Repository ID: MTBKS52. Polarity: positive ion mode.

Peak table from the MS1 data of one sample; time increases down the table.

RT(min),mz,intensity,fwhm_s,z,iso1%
17.52,741.868,6.9e1,4,-,-
17.52,521.481,5.7e1,4,-,-
17.52,687.655,5.5e1,4,-,-
17.52,406.316,4.2e1,5,-,-
17.52,102.086,2.4e1,4,-,-
17.52,458.482,1.9e1,5,-,-
17.53,717.710,4.7e1,4,-,-
17.54,706.703,7.9e1,4,-,-
17.54,146.987,4.8e1,6,-,-
17.54,491.415,3.0e1,4,-,-
17.55,614.567,9.0e1,5,-,-
17.55,144.986,7.9e1,8,-,-
17.55,683.650,3.9e1,5,-,-
17.55,530.839,3.6e1,5,-,-
17.55,496.482,7.7e1,4,-,-
17.55,516.441,4.1e1,6,-,-
17.55,517.442,4.0e1,8,-,-
17.55,504.445,3.9e1,3,-,-
17.55,721.697,2.9e1,5,-,-
17.56,563.531,8.9e1,5,-,-
17.56,628.583,8.8e1,9,-,-
17.56,732.712,4.8e1,5,-,-
17.57,506.461,7.4e1,4,-,-
17.60,469.925,8.9e1,17,-,-
17.60,720.734,5.6e1,3,-,-
17.60,421.331,5.4e1,4,-,-
17.61,621.582,7.9e1,4,-,-
17.61,734.799,7.0e1,9,-,-
17.61,146.981,3.7e1,6,-,-
17.62,623.591,6.9e1,2,-,-
17.66,676.654,9.0e1,4,-,-
17.66,741.866,8.9e1,4,-,-
17.66,691.680,6.3e1,6,-,-
17.67,1247.781,4.4e1,6,-,-
17.68,692.705,7.4e1,5,-,-
17.68,1722.531,4.4e1,4,-,-
17.68,768.707,2.4e1,4,-,-
17.69,686.648,9.0e1,5,-,-
17.69,907.837,7.3e1,5,-,-
17.69,537.916,7.1e1,5,-,-
